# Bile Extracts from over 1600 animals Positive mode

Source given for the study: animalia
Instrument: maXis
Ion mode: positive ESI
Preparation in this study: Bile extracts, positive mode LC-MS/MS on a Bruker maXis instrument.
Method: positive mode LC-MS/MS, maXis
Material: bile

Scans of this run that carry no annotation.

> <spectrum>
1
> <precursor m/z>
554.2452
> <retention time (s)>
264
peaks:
{135.123, 3},
{148.000, 6},
{163.989, 3},
{166.057, 3},
{184.072, 5},
{189.163, 3},
{205.130, 4},
{209.089, 3},
{282.249, 3},
{295.245, 4},
{337.245, 3},
{355.260, 3},
{368.119, 3},
{374.078, 3},
{399.315, 3},
{413.237, 4},
{414.281, 3},
{462.272, 4},
{475.303, 7},
{484.235, 3},
{491.342, 5},
{500.149, 3},
{500.207, 11},
{501.204, 4},
{502.259, 5},
{518.233, 19},
{519.202, 6},
{519.238, 4},
{520.216, 4},
{520.257, 6},
{522.264, 5},
{536.233, 31},
{537.233, 4},
{538.229, 7},
{551.228, 3},
{554.247, 100}

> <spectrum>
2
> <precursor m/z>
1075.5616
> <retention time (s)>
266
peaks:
{208.068, 3},
{462.270, 9},
{463.275, 6},
{480.277, 8},
{481.288, 5},
{498.297, 3},
{516.301, 8},
{520.222, 4},
{520.261, 7},
{538.275, 22},
{539.284, 6},
{540.259, 3},
{560.134, 6},
{560.265, 100},
{561.262, 30},
{562.253, 8},
{1075.570, 10}

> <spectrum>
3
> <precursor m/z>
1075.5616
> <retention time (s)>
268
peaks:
{319.221, 5},
{453.344, 4},
{462.260, 10},
{463.207, 5},
{480.255, 5},
{481.279, 9},
{498.296, 7},
{514.292, 4},
{516.229, 5},
{516.282, 19},
{517.300, 9},
{518.298, 5},
{518.326, 5},
{520.207, 4},
{520.267, 4},
{538.274, 42},
{539.289, 34},
{540.277, 7},
{560.109, 4},
{560.264, 100},
{561.167, 5},
{561.206, 7},
{561.274, 29},
{562.267, 13},
{1007.369, 4},
{1052.543, 4},
{1053.568, 9},
{1054.487, 5},
{1054.572, 5},
{1055.561, 7},
{1056.547, 5},
{1071.450, 5},
{1071.548, 9},
{1073.477, 4},
{1073.532, 8},
{1075.563, 27}

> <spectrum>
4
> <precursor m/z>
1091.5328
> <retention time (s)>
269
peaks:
{114.064, 4},
{123.089, 5},
{148.003, 7},
{238.072, 5},
{462.180, 6},
{462.266, 9},
{463.261, 5},
{500.174, 4},
{516.304, 11},
{521.220, 5},
{521.274, 7},
{538.225, 8},
{538.286, 28},
{539.279, 5},
{560.124, 6},
{560.172, 7},
{560.266, 100},
{561.264, 29},
{562.250, 14},
{563.273, 5},
{576.233, 5},
{1075.553, 10},
{1076.560, 7},
{1077.562, 5},
{1089.494, 7},
{1091.536, 40}

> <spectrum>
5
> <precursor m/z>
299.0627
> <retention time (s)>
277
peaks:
{95.082, 3},
{141.061, 2},
{187.153, 3},
{211.146, 2},
{225.046, 7},
{227.037, 3},
{248.991, 4},
{265.019, 6},
{266.936, 3},
{266.999, 18},
{268.000, 5},
{268.966, 2},
{268.995, 6},
{281.048, 19},
{281.984, 3},
{282.026, 3},
{282.046, 5},
{283.028, 62},
{284.028, 21},
{285.028, 11},
{299.062, 100}

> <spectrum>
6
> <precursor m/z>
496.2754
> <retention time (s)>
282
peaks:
{107.088, 12},
{109.102, 12},
{126.025, 52},
{133.106, 13},
{147.120, 20},
{155.089, 14},
{157.105, 35},
{163.150, 11},
{169.098, 12},
{175.146, 16},
{177.131, 29},
{183.114, 15},
{185.130, 12},
{190.128, 17},
{199.142, 30},
{201.160, 34},
{208.066, 52},
{209.132, 23},
{215.184, 22},
{217.167, 12},
{225.164, 13},
{227.146, 31},
{227.175, 13},
{241.183, 14},
{253.188, 12},
{255.216, 21},
{257.196, 12},
{317.222, 18},
{321.255, 21},
{336.238, 14},
{339.275, 18},
{399.282, 20},
{417.300, 100},
{418.303, 18},
{460.256, 14},
{464.270, 35}

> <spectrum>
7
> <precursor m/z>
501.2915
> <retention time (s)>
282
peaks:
{126.021, 57},
{133.104, 19},
{135.121, 14},
{147.118, 29},
{149.135, 29},
{161.134, 39},
{163.111, 14},
{175.145, 16},
{176.154, 14},
{177.128, 26},
{185.123, 13},
{187.149, 15},
{189.163, 16},
{201.163, 100},
{202.167, 27},
{208.063, 70},
{209.067, 13},
{211.154, 16},
{215.179, 70},
{216.184, 15},
{229.159, 17},
{229.202, 17},
{239.181, 15},
{243.179, 18},
{243.212, 18},
{262.110, 16},
{288.128, 19},
{321.255, 30},
{339.267, 60},
{340.269, 18},
{354.172, 13},
{385.308, 15},
{418.302, 17},
{464.282, 84},
{465.283, 49},
{466.273, 13}

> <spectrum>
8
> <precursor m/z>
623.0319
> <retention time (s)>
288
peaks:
{125.994, 5},
{247.933, 3},
{269.936, 5},
{287.947, 6},
{289.940, 6},
{290.925, 4},
{291.936, 3},
{292.923, 4},
{311.949, 5},
{329.964, 4},
{331.954, 14},
{333.950, 4},
{351.958, 7},
{352.947, 4},
{353.954, 5},
{371.970, 4},
{373.962, 4},
{391.976, 5},
{393.969, 25},
{395.964, 5},
{411.982, 3},
{413.977, 14},
{415.971, 12},
{416.962, 3},
{455.986, 23},
{457.988, 9},
{475.995, 22},
{477.990, 43},
{478.991, 5},
{493.998, 4},
{540.006, 100},
{541.004, 13},
{558.017, 32},
{559.019, 3},
{623.032, 88}

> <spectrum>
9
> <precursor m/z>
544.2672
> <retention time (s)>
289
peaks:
{95.090, 2},
{107.075, 3},
{121.103, 2},
{122.108, 2},
{126.027, 3},
{132.086, 2},
{139.122, 2},
{142.940, 3},
{145.101, 2},
{157.095, 2},
{159.097, 2},
{169.070, 2},
{184.077, 5},
{213.161, 4},
{225.154, 2},
{227.167, 3},
{227.190, 3},
{300.230, 2},
{302.084, 2},
{339.271, 2},
{383.205, 2},
{397.281, 2},
{439.170, 2},
{443.310, 2},
{460.306, 2},
{461.295, 3},
{461.333, 2},
{475.342, 4},
{490.262, 3},
{506.238, 2},
{519.200, 2},
{521.226, 2},
{544.268, 100}

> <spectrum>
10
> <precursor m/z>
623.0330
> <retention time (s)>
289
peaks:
{168.004, 4},
{204.975, 4},
{247.934, 4},
{269.937, 6},
{287.951, 6},
{289.941, 6},
{290.928, 6},
{291.943, 5},
{329.956, 5},
{331.956, 15},
{333.951, 5},
{349.967, 3},
{351.960, 10},
{352.942, 5},
{353.952, 6},
{373.968, 6},
{393.970, 31},
{395.965, 5},
{413.977, 17},
{414.962, 4},
{415.968, 13},
{416.961, 4},
{455.986, 19},
{457.984, 9},
{475.992, 23},
{477.990, 46},
{478.988, 4},
{540.007, 100},
{541.007, 12},
{558.019, 40},
{559.018, 4},
{623.033, 95}

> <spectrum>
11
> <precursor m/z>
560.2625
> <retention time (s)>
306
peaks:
{127.018, 3},
{142.080, 4},
{142.922, 6},
{142.941, 6},
{330.167, 3},
{377.266, 3},
{386.920, 3},
{393.160, 3},
{486.245, 3},
{501.248, 3},
{524.236, 4},
{525.323, 7},
{558.220, 4},
{558.253, 4},
{560.262, 100}

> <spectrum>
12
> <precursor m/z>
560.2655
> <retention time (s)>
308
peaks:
{140.070, 6},
{142.938, 5},
{146.984, 4},
{179.067, 4},
{188.068, 4},
{191.088, 4},
{191.192, 4},
{199.151, 4},
{211.137, 4},
{295.240, 5},
{329.116, 3},
{365.345, 3},
{413.097, 5},
{459.308, 4},
{501.248, 4},
{558.241, 12},
{560.264, 100}

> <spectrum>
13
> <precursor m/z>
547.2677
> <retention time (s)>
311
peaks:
{119.088, 5},
{123.124, 4},
{136.096, 4},
{142.896, 6},
{142.940, 100},
{144.933, 8},
{159.116, 5},
{175.126, 4},
{194.050, 4},
{211.108, 4},
{214.169, 5},
{230.043, 4},
{235.150, 6},
{253.198, 7},
{254.197, 5},
{255.187, 6},
{265.174, 5},
{267.179, 4},
{272.254, 4},
{281.234, 5},
{351.310, 4},
{393.325, 4},
{395.335, 13},
{396.329, 8},
{397.338, 5},
{407.292, 6},
{413.016, 4},
{413.334, 7},
{427.310, 8},
{445.328, 5},
{450.310, 6},
{483.272, 4},
{523.268, 4},
{529.265, 5},
{544.259, 4},
{547.274, 18}

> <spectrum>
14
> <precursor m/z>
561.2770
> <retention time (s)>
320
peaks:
{142.941, 100},
{144.947, 13},
{151.112, 9},
{159.120, 9},
{171.116, 15},
{259.121, 8},
{439.293, 8},
{441.316, 10},
{473.334, 9},
{525.308, 19},
{559.199, 12},
{559.268, 10}

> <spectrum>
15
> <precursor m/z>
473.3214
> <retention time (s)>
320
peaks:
{107.094, 3},
{119.093, 3},
{121.109, 3},
{131.090, 3},
{165.097, 5},
{172.132, 5},
{183.133, 3},
{253.200, 4},
{264.188, 3},
{365.146, 4},
{371.117, 3},
{453.302, 3},
{471.306, 12},
{473.320, 100}

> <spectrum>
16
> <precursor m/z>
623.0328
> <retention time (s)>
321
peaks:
{125.993, 4},
{245.938, 4},
{247.940, 4},
{269.936, 5},
{287.947, 6},
{289.943, 8},
{292.929, 3},
{309.948, 5},
{311.949, 4},
{329.957, 5},
{331.954, 14},
{333.953, 5},
{351.961, 8},
{352.946, 3},
{353.954, 6},
{354.937, 5},
{373.965, 5},
{391.973, 4},
{393.971, 22},
{394.969, 3},
{395.968, 4},
{411.979, 4},
{413.976, 17},
{415.971, 15},
{416.959, 4},
{455.987, 21},
{457.983, 6},
{475.993, 29},
{477.990, 43},
{478.987, 5},
{540.006, 100},
{541.010, 12},
{558.018, 33},
{623.032, 97}

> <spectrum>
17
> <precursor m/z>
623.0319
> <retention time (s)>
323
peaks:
{125.992, 6},
{168.005, 3},
{204.971, 4},
{269.937, 4},
{287.951, 5},
{289.943, 10},
{290.934, 5},
{291.940, 4},
{292.925, 4},
{309.955, 5},
{329.955, 6},
{331.952, 13},
{333.948, 5},
{351.964, 9},
{352.944, 3},
{373.964, 4},
{391.977, 3},
{393.971, 22},
{413.974, 14},
{415.972, 19},
{455.990, 21},
{457.977, 8},
{475.995, 25},
{477.987, 40},
{478.990, 6},
{540.005, 100},
{541.007, 14},
{558.019, 35},
{559.027, 5},
{602.025, 4},
{623.031, 88}

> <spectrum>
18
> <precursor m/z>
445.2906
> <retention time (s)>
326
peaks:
{107.089, 1},
{204.178, 1},
{215.176, 1},
{223.125, 1},
{231.129, 1},
{255.214, 1},
{282.223, 1},
{331.170, 1},
{385.238, 1},
{411.246, 1},
{442.335, 1},
{443.271, 15},
{445.291, 100}

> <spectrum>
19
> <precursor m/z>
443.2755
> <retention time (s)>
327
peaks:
{119.092, 1},
{125.094, 1},
{135.108, 1},
{143.088, 1},
{145.098, 1},
{202.167, 1},
{225.171, 1},
{227.171, 1},
{365.317, 1},
{369.282, 1},
{441.289, 1},
{441.325, 2},
{443.274, 100}

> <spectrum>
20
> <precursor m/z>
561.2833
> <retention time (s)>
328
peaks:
{140.067, 12},
{142.940, 92},
{144.932, 5},
{441.340, 7},
{558.248, 3},
{561.283, 100}

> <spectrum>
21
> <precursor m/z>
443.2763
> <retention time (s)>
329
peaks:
{95.086, 3},
{144.087, 3},
{226.170, 2},
{233.193, 2},
{253.193, 2},
{287.186, 2},
{427.324, 2},
{441.259, 11},
{441.334, 3},
{443.274, 100}

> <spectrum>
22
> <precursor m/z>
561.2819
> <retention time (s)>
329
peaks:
{140.070, 36},
{142.891, 8},
{142.939, 98},
{143.935, 4},
{147.116, 3},
{157.103, 6},
{213.134, 4},
{213.172, 5},
{225.140, 4},
{421.311, 4},
{441.276, 4},
{441.337, 7},
{526.344, 4},
{543.332, 4},
{561.286, 100}

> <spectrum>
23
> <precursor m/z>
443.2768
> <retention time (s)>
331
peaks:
{127.048, 2},
{201.147, 3},
{251.159, 3},
{441.228, 3},
{441.265, 5},
{441.317, 7},
{443.275, 100}

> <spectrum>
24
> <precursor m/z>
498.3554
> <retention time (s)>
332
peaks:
{104.109, 65},
{105.081, 4},
{105.111, 4},
{108.012, 3},
{124.999, 12},
{131.091, 4},
{157.083, 3},
{167.073, 3},
{184.017, 7},
{184.074, 100},
{185.075, 14},
{185.136, 4},
{186.076, 3},
{189.156, 3},
{197.135, 7},
{213.168, 4},
{228.193, 3},
{229.156, 3},
{266.287, 6},
{326.298, 6},
{327.309, 4},
{397.316, 3},
{437.198, 4},
{461.948, 4},
{464.282, 3},
{477.985, 3},
{498.357, 26}

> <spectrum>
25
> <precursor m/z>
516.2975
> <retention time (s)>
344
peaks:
{104.110, 32},
{126.022, 4},
{133.103, 5},
{159.119, 3},
{175.155, 3},
{184.032, 4},
{184.075, 100},
{199.142, 5},
{201.167, 5},
{208.067, 5},
{211.146, 4},
{213.166, 4},
{227.125, 5},
{227.144, 5},
{227.181, 4},
{258.108, 4},
{309.260, 4},
{319.238, 7},
{320.257, 5},
{337.254, 13},
{338.244, 3},
{462.266, 22},
{463.271, 7},
{502.324, 4}

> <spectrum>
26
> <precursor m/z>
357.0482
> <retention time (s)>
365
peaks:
{95.075, 41},
{106.088, 54},
{266.993, 60},
{340.354, 64},
{342.995, 100},
{344.003, 92},
{354.324, 49}

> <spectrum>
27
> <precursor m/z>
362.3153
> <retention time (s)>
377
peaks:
{133.106, 5},
{138.063, 6},
{139.079, 9},
{161.048, 7},
{242.928, 5},
{281.256, 5},
{283.257, 5},
{292.306, 9},
{305.155, 5},
{334.318, 7},
{362.312, 100}

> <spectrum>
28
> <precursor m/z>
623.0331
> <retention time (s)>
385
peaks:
{204.970, 4},
{267.938, 3},
{269.928, 5},
{274.932, 3},
{287.950, 5},
{289.944, 8},
{290.931, 7},
{291.938, 4},
{292.930, 3},
{311.950, 5},
{329.958, 7},
{331.941, 9},
{333.953, 5},
{351.956, 10},
{352.948, 4},
{353.954, 5},
{354.934, 3},
{373.968, 5},
{393.969, 19},
{395.967, 5},
{411.990, 3},
{413.977, 13},
{415.969, 12},
{455.989, 19},
{456.986, 3},
{457.989, 5},
{475.992, 26},
{477.992, 34},
{478.990, 6},
{494.005, 3},
{540.008, 100},
{541.008, 12},
{557.885, 5},
{558.016, 33},
{559.020, 6},
{623.034, 99}

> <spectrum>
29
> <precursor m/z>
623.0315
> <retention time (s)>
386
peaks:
{125.991, 4},
{204.976, 4},
{248.983, 4},
{269.941, 5},
{274.935, 4},
{287.946, 6},
{289.944, 13},
{291.940, 5},
{292.930, 5},
{309.953, 4},
{311.949, 5},
{329.959, 4},
{331.949, 12},
{332.940, 3},
{351.962, 10},
{353.955, 6},
{373.963, 6},
{393.970, 19},
{395.957, 4},
{413.977, 18},
{415.970, 15},
{416.957, 4},
{455.986, 21},
{456.995, 4},
{457.985, 8},
{475.994, 24},
{477.910, 4},
{477.987, 38},
{478.974, 4},
{540.004, 99},
{541.007, 14},
{558.018, 33},
{559.028, 6},
{623.031, 100}

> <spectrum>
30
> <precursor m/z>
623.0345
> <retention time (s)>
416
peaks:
{245.938, 4},
{247.936, 4},
{269.934, 6},
{274.937, 6},
{287.952, 5},
{289.944, 9},
{290.921, 9},
{291.940, 7},
{292.921, 4},
{309.953, 7},
{311.949, 5},
{329.957, 6},
{331.954, 14},
{333.951, 7},
{349.978, 4},
{351.960, 10},
{352.949, 4},
{353.953, 6},
{373.960, 7},
{393.973, 29},
{395.959, 4},
{413.976, 20},
{414.968, 4},
{415.972, 20},
{455.991, 22},
{457.978, 7},
{475.993, 30},
{476.998, 4},
{477.988, 47},
{478.973, 5},
{493.996, 4},
{540.006, 100},
{541.001, 14},
{557.934, 4},
{558.017, 37},
{623.031, 95}

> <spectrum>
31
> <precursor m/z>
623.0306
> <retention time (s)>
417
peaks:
{168.007, 4},
{247.929, 4},
{269.936, 5},
{274.935, 4},
{287.950, 5},
{289.941, 10},
{290.929, 7},
{291.935, 5},
{311.940, 3},
{329.950, 5},
{331.954, 9},
{333.940, 5},
{351.960, 13},
{352.945, 4},
{353.958, 6},
{373.968, 4},
{391.973, 5},
{393.924, 5},
{393.971, 27},
{395.967, 5},
{411.984, 4},
{413.975, 15},
{414.967, 4},
{415.973, 16},
{416.957, 5},
{455.985, 21},
{457.985, 6},
{475.995, 25},
{476.993, 5},
{477.988, 39},
{478.992, 5},
{540.007, 100},
{541.013, 13},
{558.020, 31},
{559.025, 4},
{623.031, 84}

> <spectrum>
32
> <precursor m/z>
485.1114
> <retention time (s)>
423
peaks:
{482.369, 3},
{485.112, 100}

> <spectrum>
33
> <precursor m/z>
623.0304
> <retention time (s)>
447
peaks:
{204.975, 5},
{245.934, 6},
{247.938, 4},
{267.939, 5},
{269.938, 6},
{274.926, 7},
{287.941, 7},
{289.940, 16},
{290.924, 4},
{291.933, 8},
{292.924, 5},
{309.951, 4},
{329.959, 5},
{331.953, 15},
{333.950, 5},
{349.970, 6},
{351.953, 9},
{352.950, 5},
{353.960, 5},
{373.963, 4},
{391.977, 7},
{393.970, 30},
{395.972, 5},
{411.975, 6},
{413.974, 24},
{415.970, 20},
{455.982, 22},
{457.976, 6},
{475.993, 27},
{477.987, 36},
{478.978, 7},
{540.004, 100},
{540.990, 12},
{541.006, 11},
{558.016, 37},
{623.034, 95}

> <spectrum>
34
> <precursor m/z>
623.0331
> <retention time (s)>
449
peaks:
{204.976, 4},
{245.932, 4},
{269.933, 7},
{287.948, 5},
{289.943, 8},
{290.920, 4},
{291.939, 6},
{311.949, 4},
{329.959, 5},
{331.955, 14},
{333.936, 4},
{351.963, 9},
{352.947, 6},
{353.963, 5},
{354.940, 5},
{371.965, 4},
{373.967, 5},
{391.977, 4},
{393.971, 33},
{395.966, 7},
{411.980, 4},
{413.977, 19},
{415.972, 15},
{455.987, 18},
{457.978, 6},
{475.996, 25},
{477.002, 4},
{477.990, 43},
{478.990, 7},
{520.001, 4},
{540.005, 100},
{541.008, 11},
{558.015, 34},
{559.036, 5},
{602.021, 5},
{623.032, 76}

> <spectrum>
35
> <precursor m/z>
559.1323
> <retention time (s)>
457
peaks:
{176.987, 2},
{223.066, 2},
{226.952, 3},
{559.131, 100}

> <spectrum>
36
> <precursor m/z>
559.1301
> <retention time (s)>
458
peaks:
{111.118, 2},
{216.932, 2},
{217.940, 2},
{218.921, 2},
{559.128, 100}

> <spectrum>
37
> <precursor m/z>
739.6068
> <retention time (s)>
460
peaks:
{98.976, 5},
{135.007, 9},
{146.981, 7},
{176.063, 5},
{184.036, 10},
{184.073, 90},
{187.087, 7},
{226.953, 6},
{354.885, 5},
{381.299, 100},
{382.238, 6},
{382.300, 33},
{383.309, 9},
{535.407, 5},
{558.471, 12},
{682.501, 6}

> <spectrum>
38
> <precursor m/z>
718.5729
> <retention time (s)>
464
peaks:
{174.954, 5},
{184.076, 100},
{185.076, 7},
{200.951, 16},
{226.953, 7},
{244.968, 7},
{250.253, 5},
{270.950, 6},
{310.930, 11},
{378.907, 8},
{380.258, 5},
{718.572, 6}

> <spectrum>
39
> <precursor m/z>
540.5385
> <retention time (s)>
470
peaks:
{128.953, 5},
{158.799, 5},
{200.951, 52},
{201.961, 6},
{223.149, 5},
{230.245, 5},
{256.216, 12},
{256.263, 68},
{257.273, 7},
{268.946, 6},
{274.269, 13},
{274.964, 6},
{283.252, 26},
{284.291, 34},
{302.306, 10},
{311.294, 39},
{312.282, 10},
{313.308, 6},
{484.255, 7},
{502.249, 5},
{540.532, 100}

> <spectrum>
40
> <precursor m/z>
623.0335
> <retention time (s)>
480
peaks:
{125.992, 6},
{204.974, 5},
{245.939, 5},
{269.944, 5},
{274.929, 4},
{289.948, 8},
{290.920, 7},
{291.946, 10},
{309.951, 5},
{329.246, 5},
{329.956, 6},
{331.956, 12},
{332.944, 4},
{333.953, 6},
{336.945, 4},
{351.961, 8},
{353.960, 7},
{354.942, 7},
{371.967, 6},
{391.987, 5},
{393.971, 32},
{395.975, 7},
{413.925, 6},
{413.976, 20},
{414.963, 5},
{415.961, 12},
{455.971, 15},
{475.993, 30},
{477.004, 5},
{477.984, 42},
{478.989, 6},
{539.900, 6},
{540.009, 96},
{541.000, 13},
{558.023, 36},
{623.035, 100}
